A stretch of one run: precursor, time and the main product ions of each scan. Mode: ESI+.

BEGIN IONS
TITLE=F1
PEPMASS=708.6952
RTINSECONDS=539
708.6957 100
691.6255 6
663.4623 10
650.6493 16
632.6290 7
621.6302 15
607.3959 7
603.5330 85
577.5352 6
575.5037 7
495.2520 5
453.5262 6
452.5193 9
435.3504 7
411.3492 39
409.3293 43
407.3155 49
59.0649 5
END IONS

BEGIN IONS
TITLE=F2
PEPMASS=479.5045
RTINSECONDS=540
341.3877 1
339.3813 3
89.1159 26
88.1133 100
END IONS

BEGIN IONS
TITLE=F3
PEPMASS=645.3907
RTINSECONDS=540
645.3915 100
627.6066 53
551.6336 5
367.2482 12
367.1557 8
310.3637 41
301.1384 11
298.3063 4
END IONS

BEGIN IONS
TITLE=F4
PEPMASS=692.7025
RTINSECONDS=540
692.7026 100
675.4905 3
674.7444 2
674.6324 1
674.5187 1
657.5952 3
646.6738 1
634.6509 19
616.6410 2
577.5173 55
414.3249 1
414.2702 87
413.4557 1
413.2651 66
302.1440 21
301.1405 25
189.0149 1
59.0622 4
END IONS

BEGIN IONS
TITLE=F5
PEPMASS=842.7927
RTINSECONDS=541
842.7831 11
680.6927 1
662.6685 1
657.5762 1
452.5188 100
184.0724 2
END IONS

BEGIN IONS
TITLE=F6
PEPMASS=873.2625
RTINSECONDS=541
873.2642 15
870.9207 4
688.6364 3
185.0765 5
184.0728 100
125.0001 3
END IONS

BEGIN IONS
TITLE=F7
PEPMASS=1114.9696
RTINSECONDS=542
1114.9601 87
565.6113 2
564.6033 2
551.5906 2
452.5185 100
END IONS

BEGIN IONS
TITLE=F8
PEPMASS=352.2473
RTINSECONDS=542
352.2515 58
279.0958 2
269.1075 1
232.9188 4
149.0291 2
81.0763 4
74.0989 100
END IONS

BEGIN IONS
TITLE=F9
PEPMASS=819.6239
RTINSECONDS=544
819.6286 100
801.7646 1
761.5895 7
634.5898 11
429.2444 2
184.0738 2
END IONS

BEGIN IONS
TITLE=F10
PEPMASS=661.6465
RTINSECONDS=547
661.6499 100
644.6035 2
643.6756 1
643.6448 4
643.6017 2
626.6161 31
626.5771 1
601.8379 1
601.6623 3
601.6060 1
383.3411 3
383.1663 1
360.3519 1
346.3604 1
346.3345 2
301.1474 5
301.1328 4
298.3114 1
END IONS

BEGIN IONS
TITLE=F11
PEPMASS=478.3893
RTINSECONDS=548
478.3873 100
88.1131 98
END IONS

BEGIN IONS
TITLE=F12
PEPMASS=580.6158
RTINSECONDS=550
580.6177 87
563.5694 4
562.5737 2
562.5508 2
548.5738 27
534.5902 2
517.4733 2
302.1449 97
301.1752 3
301.1405 100
300.1916 2
265.2549 3
59.0641 6
END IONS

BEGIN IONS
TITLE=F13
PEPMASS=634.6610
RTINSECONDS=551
634.6625 100
617.6069 4
617.4464 8
617.4125 9
616.6448 4
616.6182 6
599.5652 2
576.6289 2
576.6130 5
576.5916 10
564.6102 8
356.4162 11
356.3892 9
355.4159 9
354.4270 2
354.4069 4
291.2295 6
266.2844 4
END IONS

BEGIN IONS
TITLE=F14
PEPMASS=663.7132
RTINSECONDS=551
661.3179 1
645.6628 2
628.6009 3
607.3918 100
576.6068 8
576.5804 2
562.5928 2
551.3265 80
495.2659 84
439.2046 24
383.1424 10
327.0730 5
END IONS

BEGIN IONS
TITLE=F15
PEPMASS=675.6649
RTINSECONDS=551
675.6649 12
658.6397 4
640.6272 100
360.3516 28
END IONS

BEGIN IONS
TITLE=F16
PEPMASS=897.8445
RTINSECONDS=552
897.8478 100
894.9900 1
792.7327 69
691.6633 1
END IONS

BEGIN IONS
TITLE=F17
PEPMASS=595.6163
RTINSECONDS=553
595.6161 100
578.5906 4
578.5652 2
564.6047 15
548.6133 3
548.5735 51
535.5928 3
535.5614 4
520.5839 3
520.5680 2
412.4355 2
317.1152 12
298.3405 1
298.3080 26
282.3125 16
280.2936 4
270.2744 2
266.2819 2
END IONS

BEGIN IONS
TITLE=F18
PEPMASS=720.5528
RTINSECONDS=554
720.5607 100
703.7526 3
702.7169 2
685.6522 12
685.4066 3
662.6730 7
642.6519 4
605.5980 6
605.5491 50
579.5790 2
579.5206 63
564.6069 2
442.2946 3
339.2840 4
327.3011 7
313.1301 3
184.0715 6
88.1180 3
END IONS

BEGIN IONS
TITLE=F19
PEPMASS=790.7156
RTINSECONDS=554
790.7166 67
772.8470 2
649.6230 1
649.4954 2
640.6408 2
605.5497 100
566.6102 1
564.6203 1
564.5918 2
341.3087 2
341.2953 2
339.2759 2
267.2624 2
184.0721 4
END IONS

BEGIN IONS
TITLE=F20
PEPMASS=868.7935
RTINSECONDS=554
868.7881 7
792.7364 100
767.5883 7
683.6008 11
683.5657 11
681.6389 4
680.6602 10
661.6332 4
661.6143 20
589.6036 6
588.6317 6
564.6078 8
478.5596 6
478.5303 65
303.1477 4
211.0028 14
210.1097 6
208.0002 21
END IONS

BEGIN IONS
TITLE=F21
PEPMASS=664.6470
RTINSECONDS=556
664.6451 100
662.3367 1
647.5430 1
646.6398 2
608.3949 16
607.4138 1
607.3854 1
565.6197 1
564.5918 1
552.3303 11
551.3241 4
549.4836 1
496.2650 10
495.2645 4
440.2078 3
439.1949 1
383.1437 1
101.1080 1
END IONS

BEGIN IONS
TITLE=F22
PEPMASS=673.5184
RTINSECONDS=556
655.6867 3
640.6226 26
639.6074 4
638.6469 13
638.6098 100
637.6028 4
358.3589 10
358.3354 19
310.3493 3
END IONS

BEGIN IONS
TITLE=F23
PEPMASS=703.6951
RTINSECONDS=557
703.6978 100
645.6741 1
645.6381 5
645.6028 2
466.5402 1
391.2847 1
364.3329 1
364.3152 1
364.2688 1
348.3297 8
343.2503 1
339.3000 1
184.0694 2
END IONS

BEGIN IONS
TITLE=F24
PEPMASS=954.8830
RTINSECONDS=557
954.8809 14
676.6641 3
641.6387 11
640.6345 3
640.6067 1
564.6066 100
280.1653 2
279.1580 2
END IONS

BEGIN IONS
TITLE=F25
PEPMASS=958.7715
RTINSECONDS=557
958.7764 53
900.7517 9
680.6183 100
680.5017 1
680.4679 4
663.4539 10
523.4718 1
301.1417 22
END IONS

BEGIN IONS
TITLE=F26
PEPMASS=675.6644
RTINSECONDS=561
675.6657 13
658.6389 3
640.6284 100
360.3519 15
END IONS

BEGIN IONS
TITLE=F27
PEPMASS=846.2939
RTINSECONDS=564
846.2900 95
829.2608 9
744.6027 3
743.6555 3
680.6035 4
661.6158 100
660.6157 3
568.5864 4
567.5867 10
369.1215 12
295.1045 7
295.0909 3
281.0425 4
221.0889 11
221.0730 4
207.0278 3
185.0704 3
184.0730 8
END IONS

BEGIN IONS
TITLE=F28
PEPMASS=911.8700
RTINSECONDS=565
911.8606 100
894.6270 1
864.5885 1
852.6379 1
851.5688 1
834.5369 1
832.4970 1
818.4971 1
806.7794 4
806.7446 12
792.7329 26
764.6988 1
750.6934 1
726.6583 1
594.2562 1
521.5735 1
520.5427 1
102.1295 1
END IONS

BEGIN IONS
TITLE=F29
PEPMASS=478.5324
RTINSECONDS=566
478.5318 78
88.1125 100
END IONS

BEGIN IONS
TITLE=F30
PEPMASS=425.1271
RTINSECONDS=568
408.3462 16
364.9100 30
356.3903 22
343.1291 7
338.3690 7
301.3282 31
300.3188 100
88.1140 15
59.0640 3
END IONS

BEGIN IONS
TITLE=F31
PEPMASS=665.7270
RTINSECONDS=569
665.7243 74
648.6373 4
630.5338 5
609.4158 4
609.3841 3
608.4141 4
607.6580 3
578.6263 100
578.5410 3
553.3291 8
552.3582 3
497.2790 4
497.2587 4
496.2619 8
481.5656 3
480.5511 5
440.2121 3
88.1128 8
END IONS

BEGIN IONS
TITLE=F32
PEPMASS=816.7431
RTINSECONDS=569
814.1151 5
799.6815 9
756.7571 9
756.6066 5
631.5737 8
631.5552 8
481.5540 3
480.5642 3
480.5461 7
426.4655 100
338.3781 4
198.0891 2
184.0723 36
END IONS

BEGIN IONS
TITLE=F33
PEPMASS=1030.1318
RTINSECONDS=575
1012.9723 3
1012.8990 15
1012.8796 4
1012.8465 4
994.8647 3
935.5424 5
612.5844 10
610.6006 2
594.5736 2
589.6296 2
481.5655 5
481.5346 2
480.5516 100
441.4931 2
440.4720 3
438.5001 52
438.4517 5
436.4898 3
END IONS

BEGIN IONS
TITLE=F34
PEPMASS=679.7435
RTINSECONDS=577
679.7416 21
592.6371 100
88.1128 12
END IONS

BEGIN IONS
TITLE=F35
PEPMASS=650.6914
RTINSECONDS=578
650.6921 100
592.6398 78
59.0632 11
END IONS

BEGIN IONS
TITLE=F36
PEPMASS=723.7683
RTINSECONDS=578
723.7716 100
706.7441 3
706.7065 4
706.4791 8
663.4560 47
636.6958 5
636.6605 8
625.5215 2
608.5960 6
608.5577 3
607.4003 5
607.3773 9
592.6249 2
551.3389 5
551.3134 2
495.2791 6
132.1382 60
59.0628 3
END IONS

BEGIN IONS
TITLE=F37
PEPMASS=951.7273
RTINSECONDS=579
951.7291 100
905.7383 11
905.7147 11
851.6743 7
851.6393 21
835.6326 8
809.6043 11
806.6467 30
805.6526 5
805.6141 8
795.6159 54
794.6159 6
793.6216 10
766.6014 10
764.5960 13
695.5208 5
682.5124 9
680.4906 6
END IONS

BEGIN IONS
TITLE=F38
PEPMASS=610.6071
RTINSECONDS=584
592.6671 9
592.6061 100
551.5943 11
550.6124 8
550.5705 28
522.5483 7
509.4581 11
372.3818 27
354.3749 16
323.3337 33
300.3303 7
295.2986 29
282.3196 21
281.2829 21
263.2789 14
254.2882 19
253.2496 9
123.1158 8
END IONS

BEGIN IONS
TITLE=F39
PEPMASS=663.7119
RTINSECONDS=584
663.7165 100
645.6829 3
617.6860 1
607.3920 64
606.6491 1
605.6420 1
604.6221 1
576.6277 3
576.5986 8
551.3271 52
548.6315 1
495.2678 55
439.2017 18
383.1396 6
327.0809 3
88.1136 1
END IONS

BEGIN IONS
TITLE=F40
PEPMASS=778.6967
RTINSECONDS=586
761.6271 18
743.6183 100
725.6097 6
691.6666 4
605.5514 4
577.5046 4
549.4838 4
535.4899 4
521.4642 6
521.4365 4
507.4419 11
489.3300 7
473.3332 21
473.3100 4
461.2881 8
237.0446 6
221.0496 14
116.1435 5
END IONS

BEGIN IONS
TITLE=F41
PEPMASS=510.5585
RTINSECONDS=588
510.5637 100
493.5281 8
62.0622 8
END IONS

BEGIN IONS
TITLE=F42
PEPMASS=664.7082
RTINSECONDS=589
664.7022 100
647.6724 5
647.6407 3
646.6207 2
629.6772 2
629.6456 4
629.5273 3
608.3917 27
607.3683 3
606.6551 47
552.3317 19
551.3317 5
496.2679 21
495.2626 8
440.2104 5
439.1955 4
327.0835 2
284.2952 7
END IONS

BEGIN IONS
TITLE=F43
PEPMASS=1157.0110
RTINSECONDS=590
1157.0084 97
1098.9569 1
1098.9265 2
1096.9318 1
1096.9064 2
1074.8948 1
1074.8669 1
1071.8959 2
1071.8381 1
1069.9583 1
494.5658 100
END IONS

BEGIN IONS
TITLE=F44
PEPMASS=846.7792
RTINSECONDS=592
829.7236 13
828.7277 2
811.6909 2
788.6071 4
786.6763 2
786.6456 2
661.6102 100
602.5350 3
601.5222 2
575.4959 58
574.4908 45
573.4824 15
549.4771 19
548.4752 23
547.4669 9
455.4958 2
184.0717 2
END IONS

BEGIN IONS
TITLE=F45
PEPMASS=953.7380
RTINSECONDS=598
953.7332 55
907.7332 7
853.6444 4
848.7956 100
846.5425 2
811.6002 2
808.6675 3
808.6458 3
797.6517 1
797.6256 15
795.6140 2
792.7357 8
792.7075 2
768.6326 7
766.6131 1
753.5811 1
682.4943 1
622.2972 1
END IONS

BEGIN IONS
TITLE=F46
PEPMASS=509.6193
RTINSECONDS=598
507.9636 100
285.3340 33
284.3313 29
257.3027 31
256.2994 27
END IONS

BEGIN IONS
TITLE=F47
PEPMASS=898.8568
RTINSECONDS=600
881.7522 10
603.5290 1
601.5087 14
600.5063 13
599.5010 5
598.4912 1
508.5818 100
END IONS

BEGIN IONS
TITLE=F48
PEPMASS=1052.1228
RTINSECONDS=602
1052.1348 100
1033.9113 86
651.6682 3
650.6533 1
633.6392 5
633.6122 1
632.6266 3
615.6459 1
615.6247 2
614.6140 1
586.5812 2
548.5981 1
509.5809 1
508.5785 99
265.2682 3
264.2688 6
184.0714 1
END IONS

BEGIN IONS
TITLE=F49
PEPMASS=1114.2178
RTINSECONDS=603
1114.2242 72
536.5934 11
535.6118 2
510.5880 30
509.5829 67
508.5827 100
END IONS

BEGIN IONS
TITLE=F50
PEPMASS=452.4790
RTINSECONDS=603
452.4850 69
328.3567 100
327.3054 1
310.3439 3
300.3234 12
END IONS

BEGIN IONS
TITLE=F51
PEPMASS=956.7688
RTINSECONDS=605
956.7600 100
910.7417 10
901.7238 6
856.6824 3
842.5994 3
814.6320 9
813.6088 2
800.6501 2
798.6260 15
797.6279 6
770.6573 2
770.6221 4
769.6257 16
768.6121 7
767.5799 3
754.5992 4
685.5280 6
684.5301 4
END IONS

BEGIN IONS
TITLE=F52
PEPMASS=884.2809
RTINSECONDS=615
884.2922 100
865.7476 1
613.8849 1
612.8925 4
612.8799 6
611.8953 1
611.8788 5
605.5349 7
602.5407 1
601.5146 4
587.5021 1
581.8691 2
580.8154 14
579.8581 3
579.8162 16
578.8232 4
578.8089 2
534.6000 3
END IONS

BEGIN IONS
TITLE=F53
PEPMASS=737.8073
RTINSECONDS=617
737.8082 99
720.7600 2
719.7429 3
702.6074 9
702.5400 2
650.7125 100
649.7564 3
649.7236 3
649.7074 21
649.6902 9
579.5391 10
508.5588 3
431.2798 2
179.9986 3
179.0001 1
89.1156 3
88.1141 8
END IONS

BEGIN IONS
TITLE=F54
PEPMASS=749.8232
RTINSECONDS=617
749.8171 92
732.7878 3
691.7476 3
662.7208 43
648.6985 100
365.2724 1
340.3600 2
284.3042 1
102.1273 17
END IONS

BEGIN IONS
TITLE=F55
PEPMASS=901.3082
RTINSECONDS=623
901.3203 1
884.7777 6
883.7747 9
865.7632 1
613.8881 3
604.5381 16
603.5337 49
602.5221 32
601.5178 100
575.5020 1
339.2885 2
265.2529 2
263.2358 1
END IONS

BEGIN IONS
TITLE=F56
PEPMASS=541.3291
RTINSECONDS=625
88.1113 100
END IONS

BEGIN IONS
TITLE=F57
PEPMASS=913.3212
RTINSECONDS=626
913.3177 100
910.3953 1
614.8934 1
613.8884 8
612.8845 17
611.8779 27
610.8715 39
609.8651 45
608.8596 40
607.8522 4
END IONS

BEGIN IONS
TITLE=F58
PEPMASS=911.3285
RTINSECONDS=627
908.4050 3
613.8895 9
612.8818 23
611.8766 44
610.8729 60
609.8670 72
608.8594 93
607.8535 100
606.8481 82
605.8383 6
END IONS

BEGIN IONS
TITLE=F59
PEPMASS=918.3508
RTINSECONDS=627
918.3512 88
915.4150 4
615.8949 3
614.8985 32
613.8907 100
612.8849 32
611.9008 5
END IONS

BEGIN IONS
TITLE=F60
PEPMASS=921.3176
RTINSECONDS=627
921.3087 100
616.8999 12
615.8984 14
614.8954 9
613.8876 3
612.8864 1
END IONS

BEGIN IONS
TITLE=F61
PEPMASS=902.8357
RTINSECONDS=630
899.9265 2
885.7799 32
867.7654 4
629.5420 4
628.5385 2
607.5562 3
606.5559 3
605.5402 52
604.5372 45
603.5259 100
602.5223 84
601.5179 32
600.5102 7
599.5038 2
579.5291 2
578.5239 3
577.5127 2
339.2911 2
END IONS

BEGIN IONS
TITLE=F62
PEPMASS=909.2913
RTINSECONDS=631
909.3017 100
611.8848 4
610.8807 4
610.8580 1
609.8781 3
609.8553 6
608.8563 9
607.8729 3
607.8470 11
606.8514 13
605.8453 14
604.8483 6
604.8243 2
604.8145 3
603.5336 2
601.5032 1
579.5349 1
561.5186 2
END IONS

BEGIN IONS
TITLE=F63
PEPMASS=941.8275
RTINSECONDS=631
941.8251 100
883.7706 3
883.7286 1
881.7585 2
856.7433 10
551.6310 4
550.6238 3
59.0630 4
END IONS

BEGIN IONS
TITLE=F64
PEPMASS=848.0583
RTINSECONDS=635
830.8334 7
830.7541 5
830.6971 5
760.8231 100
746.8378 12
746.7966 17
662.6040 17
602.5438 12
576.5273 6
576.4943 12
575.5074 6
575.4858 8
574.5107 8
550.6390 10
550.4922 9
549.5250 6
549.4919 10
548.4810 14
END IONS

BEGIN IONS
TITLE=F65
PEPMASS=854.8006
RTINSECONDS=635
854.7971 100
609.5598 1
583.5484 1
581.5329 15
580.5250 21
579.5272 18
578.5188 8
577.5275 2
576.6554 3
575.6328 1
555.5149 5
554.5152 6
553.5140 8
552.7840 1
552.5048 2
552.4758 1
551.4990 3
240.2363 1
END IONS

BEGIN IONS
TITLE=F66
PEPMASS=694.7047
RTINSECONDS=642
694.7070 100
677.7073 1
676.6946 24
634.6467 4
606.6511 3
579.5298 67
407.2625 1
379.3932 10
338.3811 3
338.3657 1
337.3451 6
323.3332 6
319.3334 3
282.3169 3
281.2898 2
281.2756 1
263.2744 3
253.2560 2
END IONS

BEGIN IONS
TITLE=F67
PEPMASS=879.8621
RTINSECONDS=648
877.0065 2
862.7890 3
608.5695 1
606.5527 100
605.5486 48
580.5362 78
579.5324 41
578.5211 95
577.5170 51
552.5069 3
551.5000 1
265.2522 1
END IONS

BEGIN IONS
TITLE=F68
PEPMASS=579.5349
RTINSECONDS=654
579.5331 100
301.1408 34
253.2521 2
END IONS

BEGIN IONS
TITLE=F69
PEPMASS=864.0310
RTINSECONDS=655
846.8038 29
776.8433 4
604.5339 6
592.5717 9
590.6619 9
590.5572 100
589.5554 44
579.5392 4
578.5162 13
577.5182 9
577.5018 3
576.4922 4
566.5639 13
565.5572 7
564.5412 86
563.5357 45
562.5261 7
538.5232 3
END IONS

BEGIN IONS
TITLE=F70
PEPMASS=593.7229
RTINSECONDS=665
591.7881 100
341.3975 17
END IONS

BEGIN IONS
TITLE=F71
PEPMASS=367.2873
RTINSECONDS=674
322.3083 2
280.0976 1
89.1160 34
88.1128 100
END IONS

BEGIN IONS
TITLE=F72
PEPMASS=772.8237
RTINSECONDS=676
772.8247 100
631.5514 2
376.3634 2
369.3540 1
184.0701 1
END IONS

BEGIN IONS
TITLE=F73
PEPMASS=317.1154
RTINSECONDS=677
317.1156 100
300.2579 5
300.2063 10
299.1985 3
299.1717 4
282.2142 3
275.1557 3
258.2475 2
256.9652 11
248.9652 1
221.0090 1
128.9554 4
104.9929 2
102.1261 1
98.9798 1
95.0877 1
88.1185 1
88.1084 1
END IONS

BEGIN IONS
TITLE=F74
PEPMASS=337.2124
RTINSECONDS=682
337.2147 63
88.1108 1
59.0904 1
59.0633 100
END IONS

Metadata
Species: Mus musculus
This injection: material: dorsal root ganglia; time: 16 weeks of age; strain: C57BL/6; treatment: high-fat diet
Title: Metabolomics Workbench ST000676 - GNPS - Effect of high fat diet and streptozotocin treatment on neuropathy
